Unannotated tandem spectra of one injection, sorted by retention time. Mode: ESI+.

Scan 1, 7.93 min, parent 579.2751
|peak_mz|int|
|---:|---:|
|105.0259|10|
|119.0845|13|
|131.0133|10|
|133.0623|17|
|140.0991|8|
|151.0370|11|
|162.0871|10|
|169.1220|9|
|184.0730|10|
|185.0956|9|
|207.0583|8|
|221.2237|11|
|251.0864|12|
|270.1007|9|
|271.1374|10|
|273.1313|11|
|277.1542|8|
|333.2274|9|
|351.2947|8|
|366.2046|8|
|387.0982|8|
|414.1273|8|
|490.2888|8|
|497.8264|8|
|521.2807|8|
|576.3430|9|
|576.4861|10|
|579.2722|100|

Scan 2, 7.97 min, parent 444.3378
|peak_mz|int|
|---:|---:|
|99.8572|12|
|123.9479|9|
|147.0736|10|
|153.1676|8|
|162.9462|10|
|166.1261|14|
|169.0160|9|
|184.0714|8|
|189.1223|9|
|207.7998|8|
|214.1464|12|
|232.1053|8|
|239.1051|13|
|261.1232|8|
|297.2437|8|
|318.0751|9|
|331.2381|12|
|333.1258|12|
|333.2673|9|
|345.1848|9|
|346.3085|10|
|354.6636|12|
|382.9828|9|
|385.1723|8|
|406.3036|8|
|418.9309|8|
|441.9597|10|
|444.3373|100|

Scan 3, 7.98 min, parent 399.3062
|peak_mz|int|
|---:|---:|
|111.0488|5|
|114.0882|8|
|132.0687|7|
|152.0941|7|
|153.0444|7|
|158.0801|6|
|166.0592|6|
|171.9593|7|
|184.0696|6|
|186.1050|9|
|206.8581|6|
|213.1059|9|
|217.1003|7|
|247.0952|8|
|252.2719|7|
|255.1248|8|
|264.2709|13|
|265.2688|14|
|266.2685|10|
|284.2815|8|
|308.3296|7|
|311.2968|5|
|340.1795|8|
|348.0452|6|
|353.1909|5|
|366.4186|7|
|397.3495|8|
|399.3089|100|

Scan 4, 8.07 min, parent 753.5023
|peak_mz|int|
|---:|---:|
|128.9507|5|
|138.0530|8|
|146.9793|6|
|155.0085|5|
|156.1839|5|
|161.0914|6|
|168.0585|5|
|184.0703|56|
|185.0646|6|
|186.0741|5|
|194.1085|7|
|212.1319|5|
|277.2236|5|
|281.2465|5|
|313.1835|6|
|341.3248|7|
|383.1927|5|
|387.9081|5|
|388.2445|100|
|389.2476|45|
|400.1406|5|
|478.3272|5|
|554.3239|5|
|566.3404|5|
|613.5634|5|
|648.6129|5|
|698.4442|5|
|698.5015|5|

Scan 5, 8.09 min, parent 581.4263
|peak_mz|int|
|---:|---:|
|83.1182|10|
|95.0822|14|
|115.0671|10|
|140.0590|10|
|142.9488|10|
|148.0709|11|
|149.0692|9|
|165.1613|11|
|171.1002|11|
|173.0168|10|
|177.1625|10|
|184.0712|19|
|187.0636|9|
|190.0762|11|
|190.9280|9|
|222.8735|11|
|239.2278|9|
|276.1124|9|
|277.1208|10|
|301.1325|9|
|302.2068|100|
|303.2078|48|
|304.2034|9|
|335.1786|9|
|360.2823|9|
|389.2532|12|
|395.3535|24|
|408.3419|9|

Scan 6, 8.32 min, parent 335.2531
|peak_mz|int|
|---:|---:|
|80.9412|7|
|95.0569|8|
|109.1027|10|
|116.0479|10|
|120.0044|8|
|136.1162|9|
|143.0972|9|
|150.0865|18|
|152.1006|13|
|153.0836|7|
|155.0874|8|
|156.9249|11|
|182.1234|7|
|187.0852|7|
|187.9291|8|
|188.1253|7|
|195.0867|14|
|196.0991|8|
|198.8424|9|
|201.8673|9|
|217.1558|7|
|224.1245|100|
|225.1792|9|
|227.0805|7|
|251.1142|9|
|262.2579|6|
|296.1542|7|
|333.3247|6|

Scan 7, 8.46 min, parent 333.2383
|peak_mz|int|
|---:|---:|
|91.0452|11|
|107.8893|10|
|109.0570|13|
|109.0965|14|
|110.0934|12|
|111.0823|13|
|120.0546|8|
|123.9477|10|
|126.0949|12|
|136.0762|9|
|150.0889|10|
|152.1027|11|
|164.1103|10|
|190.1595|8|
|194.0791|8|
|195.0890|9|
|198.0583|12|
|224.1261|100|
|225.1286|11|
|234.1385|8|
|240.2865|8|
|248.1367|5|
|256.2722|13|
|281.0260|7|
|331.3424|7|
|333.2413|9|

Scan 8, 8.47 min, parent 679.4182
|peak_mz|int|
|---:|---:|
|85.0945|2|
|105.0646|2|
|133.1057|2|
|184.0739|2|
|185.1001|2|
|198.0751|2|
|220.1778|3|
|256.2309|2|
|267.1175|3|
|269.1209|4|
|280.9861|2|
|322.9539|2|
|323.1815|4|
|324.1858|2|
|325.1903|2|
|348.2676|2|
|393.1560|2|
|438.6510|2|
|471.2443|2|
|490.2452|3|
|491.2472|2|
|524.0520|2|
|529.2974|2|
|551.3101|2|
|663.4473|2|
|665.4474|2|
|676.4130|2|
|679.4179|100|

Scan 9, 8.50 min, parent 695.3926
|peak_mz|int|
|---:|---:|
|91.0471|11|
|138.0498|19|
|165.1254|13|
|175.1149|11|
|221.1700|12|
|233.0235|12|
|253.0617|11|
|275.9932|11|
|282.2805|11|
|307.1925|12|
|337.1246|10|
|353.2604|11|
|369.3109|14|
|371.2733|14|
|372.3351|11|
|402.1506|10|
|414.2680|10|
|422.2855|11|
|488.1678|11|
|507.3805|11|
|522.3377|10|
|523.3195|12|
|577.3922|11|
|580.9995|13|
|693.3699|12|
|693.4310|11|
|693.5427|11|
|695.3950|100|

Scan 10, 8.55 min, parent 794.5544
|peak_mz|int|
|---:|---:|
|85.0925|11|
|138.0846|18|
|140.0648|47|
|146.9800|15|
|184.0693|100|
|185.0721|20|
|186.0748|17|
|229.1408|12|
|264.1346|11|
|277.2204|24|
|341.3039|14|
|353.1515|11|
|421.2648|17|
|439.3167|14|
|483.3256|11|
|495.4054|27|
|496.4020|12|
|535.4322|18|
|605.5486|30|
|606.5508|28|
|607.5458|33|
|612.4195|11|
|635.5204|22|
|636.4244|12|
|636.5142|16|
|727.7576|11|
|758.5101|11|
|780.5609|11|

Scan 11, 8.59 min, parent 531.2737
|peak_mz|int|
|---:|---:|
|89.1039|6|
|92.0497|6|
|93.0653|6|
|104.9792|8|
|107.0815|6|
|119.0819|100|
|120.0831|8|
|133.0576|7|
|134.0755|7|
|135.0741|8|
|140.0779|7|
|142.0755|6|
|161.0561|7|
|171.0665|6|
|181.0362|6|
|181.0576|6|
|208.0663|6|
|240.1698|7|
|246.1245|6|
|253.0622|7|
|255.0933|7|
|266.2883|7|
|283.0363|7|
|346.1974|7|
|423.1977|6|
|445.2715|8|
|446.2747|6|
|501.4031|7|

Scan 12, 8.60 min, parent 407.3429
|peak_mz|int|
|---:|---:|
|89.0556|6|
|106.8718|5|
|133.0828|4|
|137.1290|4|
|150.9099|4|
|163.0073|4|
|166.0569|4|
|177.1063|6|
|184.0695|13|
|184.1037|3|
|185.0702|5|
|195.0624|4|
|195.1178|8|
|223.1557|4|
|264.2672|9|
|265.2731|9|
|278.0981|3|
|322.2296|4|
|324.3671|4|
|335.1716|4|
|335.2808|5|
|337.2018|4|
|345.7759|4|
|346.3010|4|
|387.3366|4|
|391.3298|5|
|405.3524|5|
|407.3417|100|

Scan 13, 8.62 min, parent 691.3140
|peak_mz|int|
|---:|---:|
|109.0959|8|
|124.9940|5|
|125.1304|6|
|137.0149|6|
|165.1111|7|
|184.0697|100|
|185.0749|13|
|227.1379|6|
|276.1291|5|
|296.0795|6|
|301.2120|5|
|311.1639|5|
|335.2376|5|
|336.2220|7|
|338.0968|6|
|339.1284|6|
|370.1884|6|
|422.2554|5|
|451.7847|5|
|491.3670|5|
|511.4689|6|
|530.5396|5|
|548.3521|5|
|551.4564|5|
|552.5077|6|
|559.2147|5|
|675.4498|6|
|691.3105|42|

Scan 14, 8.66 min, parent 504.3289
|peak_mz|int|
|---:|---:|
|45.0549|31|
|121.0939|15|
|133.0669|15|
|134.0617|19|
|136.0787|15|
|150.1222|15|
|161.0499|15|
|169.0832|15|
|179.0656|21|
|180.0662|14|
|181.1178|14|
|184.0705|14|
|197.0780|100|
|202.1022|17|
|208.1275|27|
|225.0842|18|
|251.1273|14|
|256.1327|16|
|263.1154|15|
|332.1916|15|
|333.1874|19|
|336.1368|14|
|343.2116|16|
|388.2397|15|
|392.1987|35|
|444.3022|17|
|502.3157|21|
|502.3785|15|

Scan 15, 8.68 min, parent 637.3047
|peak_mz|int|
|---:|---:|
|132.8420|11|
|142.0681|11|
|147.1192|16|
|163.0093|17|
|182.0885|10|
|189.1581|14|
|197.0356|10|
|250.2643|11|
|309.2375|11|
|325.2733|23|
|326.2711|11|
|327.1687|10|
|335.2173|10|
|337.0217|48|
|389.2419|10|
|393.0842|33|
|394.0833|41|
|423.1805|10|
|436.3015|11|
|436.9204|10|
|469.1116|18|
|470.1121|12|
|525.1804|62|
|526.1807|23|
|581.2433|100|
|582.2425|63|
|583.2501|14|
|637.3049|44|

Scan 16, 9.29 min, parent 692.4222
|peak_mz|int|
|---:|---:|
|184.0704|99|
|190.9001|29|
|245.1579|31|
|266.2485|28|
|267.1283|27|
|279.1292|49|
|308.2906|26|
|310.3324|26|
|346.2222|32|
|360.2324|26|
|418.1933|26|
|420.2773|28|
|421.2275|26|
|445.3414|31|
|478.3344|30|
|491.4667|31|
|505.2415|28|
|549.4728|61|
|551.5391|34|
|553.5016|27|
|591.5931|26|
|616.4651|38|
|674.5386|32|
|687.8885|34|
|689.4785|27|
|690.4495|33|
|690.5155|28|
|692.4153|100|

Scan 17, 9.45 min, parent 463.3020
|peak_mz|int|
|---:|---:|
|111.0760|11|
|119.0417|12|
|120.0807|16|
|124.9924|10|
|128.0784|12|
|135.0970|13|
|148.1264|11|
|149.1347|8|
|150.8292|11|
|157.0470|11|
|182.0511|7|
|183.0503|18|
|193.1180|8|
|199.0893|8|
|210.0898|9|
|237.1108|13|
|239.1385|12|
|273.9857|15|
|343.1706|12|
|351.1750|59|
|352.0510|7|
|352.1767|31|
|368.3451|8|
|394.3474|14|
|444.3612|11|
|448.3680|10|
|451.3279|13|
|463.3026|100|

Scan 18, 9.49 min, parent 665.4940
|peak_mz|int|
|---:|---:|
|115.1097|13|
|203.0753|14|
|227.1825|14|
|243.0244|13|
|252.1614|13|
|264.2674|14|
|265.2748|14|
|265.3189|13|
|305.1543|14|
|348.1862|13|
|351.1069|24|
|353.2299|29|
|366.1927|13|
|404.4104|14|
|414.3289|15|
|439.2068|20|
|495.2675|13|
|500.1618|14|
|503.4910|12|
|551.3308|32|
|607.3911|16|
|608.4095|17|
|650.4767|12|
|660.5645|17|
|663.3951|17|
|663.4356|17|
|663.4774|15|
|665.4929|100|

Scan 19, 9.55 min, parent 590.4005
|peak_mz|int|
|---:|---:|
|123.0748|12|
|168.0709|11|
|181.0463|11|
|184.0762|14|
|192.1051|11|
|194.1245|10|
|207.0547|11|
|212.1315|13|
|223.1105|11|
|232.0804|12|
|240.0644|10|
|255.0767|13|
|261.1545|11|
|268.1203|12|
|289.7402|13|
|308.1476|12|
|334.1996|11|
|366.1806|10|
|419.2402|28|
|419.3692|13|
|425.4815|11|
|427.2014|14|
|478.2729|45|
|479.2758|16|
|482.3822|12|
|531.3579|11|
|588.4301|10|
|590.3995|100|

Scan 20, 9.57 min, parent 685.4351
|peak_mz|int|
|---:|---:|
|113.0964|15|
|119.0937|13|
|140.1788|14|
|173.1290|14|
|188.1007|14|
|227.1206|14|
|229.1434|25|
|229.2064|14|
|269.1730|13|
|270.1850|13|
|280.2599|14|
|317.2063|20|
|317.2453|15|
|323.1418|15|
|340.2887|22|
|363.1742|17|
|369.2695|16|
|370.2588|13|
|411.2025|14|
|437.3607|14|
|496.3359|14|
|539.3202|18|
|552.3237|14|
|608.3909|20|
|609.3873|17|
|617.4979|15|
|665.4649|22|
|685.4370|100|

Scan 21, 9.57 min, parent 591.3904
|peak_mz|int|
|---:|---:|
|86.0895|12|
|109.0508|12|
|125.0723|11|
|154.0764|12|
|184.0723|18|
|221.1492|13|
|222.1378|15|
|229.1432|14|
|265.1017|14|
|269.9890|12|
|308.1687|12|
|337.2486|12|
|355.9855|14|
|366.1484|12|
|367.1356|30|
|414.3083|12|
|478.2742|17|
|479.2564|43|
|480.2659|14|
|481.4531|16|
|491.4100|13|
|524.4341|12|
|552.3570|12|
|571.3176|12|
|589.3909|12|
|589.4857|15|
|589.5477|18|
|591.3836|100|

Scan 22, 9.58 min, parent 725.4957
|peak_mz|int|
|---:|---:|
|101.0705|8|
|124.9967|10|
|184.0714|31|
|185.0714|23|
|197.0830|8|
|272.1570|10|
|288.1508|19|
|300.1597|14|
|306.1674|23|
|307.1677|13|
|318.1674|13|
|328.1494|18|
|337.2649|10|
|346.1609|100|
|347.1669|18|
|348.1618|10|
|364.1750|13|
|366.1860|15|
|367.1973|8|
|403.2235|10|
|421.2459|9|
|476.2986|11|
|551.3746|9|
|666.4849|12|
|685.4340|70|
|686.4362|29|
|687.4351|9|
|722.6625|9|

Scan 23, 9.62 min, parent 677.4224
|peak_mz|int|
|---:|---:|
|186.0724|5|
|207.0988|8|
|235.0935|5|
|251.0889|5|
|264.2658|6|
|279.0883|14|
|280.0890|5|
|297.0907|5|
|393.1523|6|
|440.2013|6|
|495.2656|9|
|505.2803|12|
|506.2774|8|
|534.4286|5|
|544.3391|5|
|547.2758|5|
|551.3325|11|
|561.3413|8|
|565.2944|18|
|566.2968|5|
|607.3881|11|
|617.4025|38|
|618.4061|20|
|663.4545|13|
|674.4581|15|
|675.4627|7|
|675.5452|5|
|677.4236|100|

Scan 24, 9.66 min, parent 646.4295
|peak_mz|int|
|---:|---:|
|177.0878|4|
|205.0798|12|
|216.1350|6|
|217.1346|4|
|223.0937|36|
|224.0976|6|
|234.1466|11|
|262.1412|15|
|263.1466|5|
|278.1357|5|
|280.1521|17|
|284.1490|4|
|305.1674|4|
|396.2691|4|
|414.2591|3|
|474.2792|10|
|526.3917|4|
|532.2859|5|
|534.3015|9|
|535.3042|4|
|584.3891|5|
|586.4048|28|
|587.4117|12|
|588.4173|4|
|589.3737|4|
|590.4034|4|
|644.4133|26|
|646.4285|100|

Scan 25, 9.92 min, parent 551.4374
|peak_mz|int|
|---:|---:|
|97.0226|23|
|118.0610|21|
|151.1213|28|
|170.0172|20|
|179.1145|33|
|194.0193|26|
|197.1249|41|
|202.1171|21|
|211.1627|21|
|225.1220|61|
|226.1239|28|
|243.1322|50|
|244.1165|21|
|248.1263|100|
|249.1318|21|
|266.1328|30|
|280.2731|23|
|282.2727|27|
|327.1884|21|
|337.2471|45|
|339.2849|22|
|355.2570|49|
|356.2631|30|
|467.3875|46|
|468.3814|48|
|486.3583|43|
|536.5995|20|
|551.4355|44|

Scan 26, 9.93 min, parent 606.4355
|peak_mz|int|
|---:|---:|
|119.0437|15|
|135.0853|14|
|166.0872|16|
|174.1388|14|
|185.1080|14|
|190.1210|20|
|199.1030|14|
|217.1209|32|
|230.1487|16|
|235.1310|23|
|258.1464|100|
|276.1572|87|
|276.1985|16|
|277.1659|28|
|294.1603|22|
|322.1628|63|
|323.1609|21|
|336.1805|45|
|337.1828|19|
|348.1969|16|
|364.1689|24|
|434.2842|37|
|436.2889|17|
|448.3100|15|
|492.2800|16|
|494.3145|17|
|603.3997|14|
|606.4314|56|

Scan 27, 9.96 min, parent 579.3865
|peak_mz|int|
|---:|---:|
|100.0697|18|
|120.0981|14|
|125.0901|16|
|131.0471|15|
|137.1287|13|
|170.0848|12|
|173.0768|13|
|222.1112|20|
|225.0778|14|
|242.2875|15|
|243.1051|12|
|254.1222|12|
|266.9013|13|
|351.1859|13|
|365.3256|12|
|382.8303|13|
|423.1948|13|
|465.2429|37|
|466.2499|13|
|467.2529|15|
|521.3125|15|
|523.3604|14|
|529.4860|13|
|540.3936|13|
|577.3706|83|
|577.4766|22|
|577.5764|16|
|579.3883|100|

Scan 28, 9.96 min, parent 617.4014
|peak_mz|int|
|---:|---:|
|73.9791|7|
|84.0396|8|
|154.0765|7|
|205.1201|7|
|213.1461|6|
|225.1077|8|
|277.1437|6|
|279.0898|7|
|282.0934|8|
|283.0927|8|
|354.1951|9|
|354.2287|6|
|377.2188|6|
|393.1470|10|
|394.1653|6|
|447.3160|6|
|450.2218|9|
|479.4096|7|
|487.3574|6|
|505.2717|16|
|506.2802|10|
|509.3347|6|
|537.4016|6|
|576.4133|6|
|615.4081|10|
|615.4775|13|
|615.5772|8|
|617.3972|100|

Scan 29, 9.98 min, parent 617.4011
|peak_mz|int|
|---:|---:|
|133.0804|8|
|151.1100|7|
|152.0915|7|
|158.0900|9|
|201.1083|8|
|208.1004|8|
|242.8448|7|
|264.2674|8|
|289.1555|7|
|295.1903|7|
|308.2596|8|
|330.3191|9|
|338.3192|7|
|366.3104|8|
|375.1429|8|
|393.1449|10|
|398.1699|8|
|404.7340|7|
|412.3846|7|
|505.2785|24|
|506.2820|11|
|506.3510|7|
|507.2819|9|
|557.3627|8|
|609.8403|7|
|615.4754|28|
|615.5728|18|
|617.4018|100|

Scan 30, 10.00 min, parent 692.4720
|peak_mz|int|
|---:|---:|
|87.0478|11|
|144.1063|11|
|173.1371|14|
|184.0706|40|
|201.0888|14|
|227.0868|14|
|228.0848|18|
|253.1506|12|
|263.1217|13|
|264.2645|12|
|265.2932|12|
|267.1117|13|
|276.1785|12|
|368.2996|12|
|390.1939|13|
|476.3378|19|
|499.3622|13|
|520.3391|16|
|580.3524|18|
|581.3464|13|
|610.4678|30|
|632.4502|74|
|633.4547|37|
|633.5107|19|
|689.4910|20|
|690.4581|18|
|690.5170|18|
|692.4685|100|

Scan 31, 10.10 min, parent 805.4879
|peak_mz|int|
|---:|---:|
|101.0667|6|
|104.1035|10|
|172.1365|6|
|184.0698|100|
|185.0765|14|
|186.0734|9|
|415.1742|58|
|415.2802|6|
|416.1779|26|
|417.1785|12|
|471.2350|63|
|472.2467|15|
|527.2976|70|
|528.3005|16|
|529.3001|6|
|551.2271|8|
|563.2258|22|
|563.3535|7|
|564.2271|8|
|581.2406|13|
|581.7281|8|
|582.2411|11|
|619.2869|11|
|627.5085|7|
|661.6075|13|
|675.3542|17|
|731.4085|10|
|745.4896|7|

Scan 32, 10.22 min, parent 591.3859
|peak_mz|int|
|---:|---:|
|107.0423|7|
|149.0577|10|
|164.1231|6|
|183.0612|10|
|193.0450|7|
|195.0649|16|
|207.1301|13|
|211.0556|21|
|213.0720|53|
|214.0735|18|
|232.0808|6|
|267.1176|12|
|269.1407|17|
|310.3079|10|
|367.1417|16|
|391.2744|8|
|419.2410|10|
|479.2595|27|
|480.2631|11|
|481.2705|10|
|499.5837|7|
|531.3616|9|
|532.3639|14|
|588.4309|8|
|588.5811|9|
|589.4106|12|
|589.5026|7|
|591.3889|100|

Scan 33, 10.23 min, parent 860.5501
|peak_mz|int|
|---:|---:|
|115.9366|22|
|176.0766|17|
|184.0721|25|
|193.1166|19|
|194.1269|23|
|239.2431|18|
|265.2510|19|
|283.2602|19|
|284.0043|33|
|286.1045|21|
|294.1702|21|
|321.1322|31|
|378.1945|21|
|380.2173|31|
|415.1749|21|
|447.8169|19|
|476.7977|18|
|494.2818|17|
|561.5012|18|
|621.4276|18|
|626.3976|18|
|725.5520|22|
|726.5604|35|
|799.5848|20|
|801.5186|19|
|804.1671|21|
|858.5336|26|
|860.5468|100|

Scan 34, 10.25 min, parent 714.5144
|peak_mz|int|
|---:|---:|
|184.0702|100|
|215.0688|32|
|219.0634|21|
|233.0752|38|
|235.0911|22|
|239.2351|25|
|261.0723|21|
|263.0910|24|
|264.0985|23|
|264.2709|24|
|265.0678|21|
|265.2506|25|
|267.0881|27|
|279.0810|42|
|285.0950|21|
|291.1558|20|
|307.0810|65|
|308.0818|21|
|325.0905|23|
|325.1634|30|
|368.2106|22|
|381.1620|22|
|382.1551|26|
|575.5054|42|
|576.5042|28|
|577.5147|73|
|610.4609|24|
|714.5049|24|

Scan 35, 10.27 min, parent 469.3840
|peak_mz|int|
|---:|---:|
|95.0820|7|
|132.0938|8|
|145.0958|10|
|167.0983|9|
|184.0818|10|
|184.8864|8|
|197.9911|8|
|202.1159|8|
|227.1584|7|
|253.1281|8|
|280.2977|12|
|281.2926|7|
|289.1317|11|
|302.0193|8|
|322.3474|28|
|323.3484|22|
|323.3898|9|
|326.3022|21|
|326.3387|11|
|328.3204|8|
|354.0865|7|
|368.3457|23|
|389.8792|9|
|415.3895|10|
|425.3680|9|
|427.3785|10|
|467.8067|7|
|469.3815|100|

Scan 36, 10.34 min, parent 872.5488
|peak_mz|int|
|---:|---:|
|104.0989|8|
|126.1039|7|
|184.0668|13|
|207.9940|7|
|261.1711|9|
|283.9947|10|
|299.1142|7|
|353.1373|8|
|354.1743|12|
|355.1463|8|
|372.1805|14|
|377.1264|8|
|390.1920|11|
|391.1929|20|
|465.2652|10|
|575.5016|10|
|605.4082|8|
|615.5192|9|
|618.5067|8|
|791.5867|9|
|792.5801|9|
|804.5560|7|
|812.5367|14|
|813.5496|12|
|814.5592|8|
|869.7049|8|
|870.5825|19|
|872.5477|100|

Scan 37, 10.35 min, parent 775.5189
|peak_mz|int|
|---:|---:|
|63.0274|8|
|87.0385|7|
|146.9807|20|
|147.9039|7|
|184.0707|100|
|185.0746|20|
|194.1289|8|
|196.1327|8|
|231.1005|7|
|277.1067|25|
|281.0486|7|
|295.1160|11|
|295.1537|8|
|311.1706|8|
|316.1418|8|
|329.2327|9|
|575.5041|9|
|593.4526|7|
|597.4877|11|
|605.3969|13|
|631.5747|10|
|717.4542|8|
|719.4528|9|
|721.4745|18|
|721.7332|7|
|772.5034|8|
|773.4929|10|
|775.5145|24|

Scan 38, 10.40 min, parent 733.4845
|peak_mz|int|
|---:|---:|
|91.0507|7|
|101.0723|7|
|105.0643|6|
|124.9898|6|
|133.1030|6|
|153.0966|7|
|163.0318|7|
|183.9493|7|
|184.0696|100|
|184.8888|7|
|213.1140|6|
|279.0817|10|
|462.7331|7|
|488.2852|6|
|490.5281|7|
|561.3309|12|
|562.3386|14|
|576.5078|7|
|589.5681|7|
|591.5325|8|
|606.3980|10|
|673.4655|7|
|674.4708|7|
|674.5485|6|
|675.4575|7|
|730.5128|12|
|731.5184|8|
|733.4818|43|

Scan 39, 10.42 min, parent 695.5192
|peak_mz|int|
|---:|---:|
|165.0538|5|
|173.0750|4|
|184.0677|4|
|228.1376|6|
|233.0780|4|
|246.1499|6|
|247.1512|5|
|251.0908|4|
|256.1329|12|
|257.1341|4|
|258.1540|4|
|274.1429|9|
|275.1404|6|
|292.1483|7|
|302.1379|27|
|320.1476|100|
|320.2332|4|
|321.1507|13|
|322.1561|9|
|338.1566|6|
|376.2106|12|
|394.2179|10|
|450.2808|4|
|506.3454|7|
|632.4455|5|
|692.4413|6|
|692.4736|7|
|693.4705|4|

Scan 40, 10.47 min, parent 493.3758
|peak_mz|int|
|---:|---:|
|59.0162|16|
|109.0619|43|
|125.0565|14|
|130.0678|14|
|137.0562|27|
|153.0508|31|
|181.0478|68|
|181.0749|13|
|185.0909|13|
|186.0963|14|
|190.8670|14|
|197.2501|13|
|199.0607|28|
|204.1072|13|
|213.0820|16|
|251.0444|15|
|253.0412|22|
|309.1058|30|
|318.7087|15|
|405.3248|100|
|406.3248|45|
|433.3206|66|
|433.3919|15|
|434.3323|30|
|451.3267|72|
|452.3272|40|
|453.3375|14|
|454.3258|23|

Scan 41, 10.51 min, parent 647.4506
|peak_mz|int|
|---:|---:|
|93.0634|4|
|152.0820|8|
|182.0863|4|
|189.0512|4|
|211.0815|5|
|232.0780|5|
|264.2688|7|
|265.2740|4|
|271.0850|5|
|322.1975|5|
|335.2240|5|
|359.7056|4|
|391.2591|4|
|419.2321|4|
|423.1989|7|
|425.2082|4|
|475.3018|4|
|509.3356|4|
|520.3661|4|
|535.3254|38|
|535.3998|4|
|536.3278|7|
|537.3287|4|
|609.3115|5|
|644.4687|4|
|644.6112|4|
|645.6294|4|
|647.4499|100|

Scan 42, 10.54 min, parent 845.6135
|peak_mz|int|
|---:|---:|
|159.0718|13|
|166.0921|19|
|184.0722|40|
|195.1460|15|
|233.0887|13|
|235.0862|15|
|236.8176|14|
|266.9541|16|
|269.0989|14|
|273.1841|18|
|279.0886|38|
|280.0862|18|
|297.0952|42|
|348.1685|13|
|349.1447|14|
|352.2832|12|
|359.1406|14|
|415.3138|12|
|576.5229|12|
|650.6101|14|
|721.4412|15|
|780.5566|27|
|780.6383|14|
|785.5839|17|
|842.5559|18|
|842.6483|14|
|843.5820|16|
|845.6102|100|

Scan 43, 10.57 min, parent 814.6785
|peak_mz|int|
|---:|---:|
|101.0628|8|
|146.9749|12|
|153.0840|7|
|184.0710|100|
|185.0741|8|
|207.9948|16|
|251.0865|7|
|252.2649|10|
|264.2675|21|
|265.2733|10|
|323.0976|8|
|359.2045|7|
|362.1650|8|
|604.6011|9|
|605.5405|8|
|616.5995|11|
|617.5979|13|
|618.6177|13|
|634.6166|14|
|647.4387|14|
|648.4587|13|
|653.6252|7|
|739.4878|7|
|751.5173|12|
|796.6686|9|
|797.6628|8|
|811.6071|13|
|812.5189|16|

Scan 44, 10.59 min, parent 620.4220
|peak_mz|int|
|---:|---:|
|104.9302|34|
|132.9934|31|
|133.0966|28|
|140.0613|26|
|140.9001|30|
|145.0911|29|
|161.0736|26|
|176.0600|27|
|181.0842|27|
|199.0388|28|
|222.0847|31|
|256.1960|27|
|353.1373|26|
|361.1960|25|
|397.1594|27|
|401.1628|35|
|432.3537|28|
|439.4340|29|
|447.2911|27|
|507.2971|44|
|538.2502|29|
|559.3917|52|
|575.4072|27|
|601.5530|27|
|616.6017|26|
|617.5948|57|
|618.6004|94|
|620.4153|100|

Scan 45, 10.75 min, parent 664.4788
|peak_mz|int|
|---:|---:|
|123.1171|15|
|189.1548|12|
|209.0856|13|
|260.1219|15|
|264.2583|14|
|266.2787|14|
|278.1380|13|
|311.2982|12|
|336.1769|13|
|339.2961|14|
|340.2900|13|
|438.2485|14|
|440.2354|17|
|441.2830|13|
|484.4074|13|
|549.4084|13|
|550.3304|12|
|550.3666|24|
|551.3973|13|
|552.3473|36|
|553.3527|33|
|553.4568|12|
|590.3966|13|
|592.3932|16|
|661.4715|52|
|661.6503|14|
|662.4955|73|
|664.4820|100|

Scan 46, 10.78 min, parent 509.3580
|peak_mz|int|
|---:|---:|
|95.0822|10|
|105.0647|12|
|135.1111|10|
|162.9944|12|
|202.9226|14|
|206.1981|12|
|209.1172|12|
|216.9190|13|
|246.2244|9|
|255.2744|13|
|283.1768|13|
|329.1718|10|
|332.2920|13|
|356.1966|10|
|397.2322|25|
|398.2365|18|
|403.3242|13|
|419.9406|11|
|423.9219|12|
|426.2787|10|
|427.2027|13|
|434.3033|10|
|438.2771|12|
|466.3169|11|
|468.2076|11|
|469.3217|19|
|492.4384|12|
|509.3573|100|

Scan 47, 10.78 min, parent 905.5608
|peak_mz|int|
|---:|---:|
|203.1237|12|
|208.1125|13|
|211.0998|16|
|233.2333|17|
|249.1277|12|
|252.8883|12|
|277.2104|12|
|281.0499|11|
|306.0235|12|
|349.1703|12|
|373.1725|11|
|375.1451|11|
|418.1703|13|
|428.1647|11|
|465.2105|12|
|551.4429|12|
|603.5446|12|
|617.5092|11|
|671.4775|12|
|672.6216|11|
|735.1150|12|
|758.3976|11|
|780.5555|28|
|846.5585|11|
|901.5728|12|
|902.5965|100|
|903.6006|46|
|905.5621|77|

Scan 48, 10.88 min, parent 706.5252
|peak_mz|int|
|---:|---:|
|86.0915|3|
|124.9978|6|
|141.1788|4|
|145.0242|3|
|162.0415|4|
|168.1126|4|
|177.1125|3|
|184.0699|100|
|185.0732|11|
|228.8638|3|
|257.1931|4|
|262.1424|4|
|280.1606|3|
|288.9430|3|
|306.1311|4|
|318.1494|3|
|335.2152|3|
|355.3788|4|
|405.2747|3|
|482.2667|4|
|591.4957|5|
|594.4011|4|
|617.5138|3|
|635.4390|4|
|687.5882|3|
|702.4999|4|
|703.5103|4|
|704.6689|3|

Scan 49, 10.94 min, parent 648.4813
|peak_mz|int|
|---:|---:|
|93.9766|28|
|105.0667|21|
|119.0786|23|
|168.0996|21|
|188.1010|21|
|190.1271|24|
|211.1718|23|
|217.1209|21|
|226.1227|25|
|241.2090|21|
|245.1156|34|
|251.1019|22|
|252.2688|23|
|264.2666|100|
|282.2731|45|
|286.1427|63|
|304.1500|54|
|317.2068|22|
|322.1686|41|
|347.2522|31|
|350.1555|33|
|377.2385|26|
|378.2292|44|
|406.2147|59|
|434.2947|27|
|536.3580|22|
|646.6273|47|
|648.4896|34|

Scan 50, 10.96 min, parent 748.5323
|peak_mz|int|
|---:|---:|
|98.0597|9|
|101.0648|11|
|102.0502|9|
|109.0965|11|
|111.1137|10|
|135.1184|14|
|141.1243|10|
|151.1417|9|
|184.0685|43|
|184.0902|11|
|207.1265|9|
|300.2359|9|
|334.1527|9|
|340.2105|17|
|360.1432|12|
|442.2783|14|
|554.4095|10|
|576.3858|15|
|603.5305|13|
|605.5443|21|
|615.4916|12|
|666.5239|13|
|667.5275|11|
|686.5189|10|
|688.5109|28|
|689.5134|29|
|745.5699|14|
|748.5352|100|

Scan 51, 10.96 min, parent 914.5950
|peak_mz|int|
|---:|---:|
|87.0365|10|
|189.0891|11|
|289.0977|9|
|307.1088|10|
|316.1875|11|
|322.1362|10|
|322.9503|10|
|351.1092|22|
|352.1107|9|
|378.1912|29|
|379.1866|15|
|381.1556|11|
|415.0209|13|
|418.1835|18|
|419.2013|16|
|438.2090|9|
|439.1923|9|
|479.2311|9|
|480.9691|11|
|481.2340|14|
|532.3313|10|
|726.5525|11|
|780.5562|12|
|785.5981|9|
|800.5062|10|
|854.5692|16|
|912.7276|11|
|914.5965|100|

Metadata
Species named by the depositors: Homo sapiens
Acquired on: maXis
Preparation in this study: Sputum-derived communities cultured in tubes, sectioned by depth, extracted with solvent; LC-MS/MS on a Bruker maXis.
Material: sputum culture section
Title: 3D WinCF Tubes
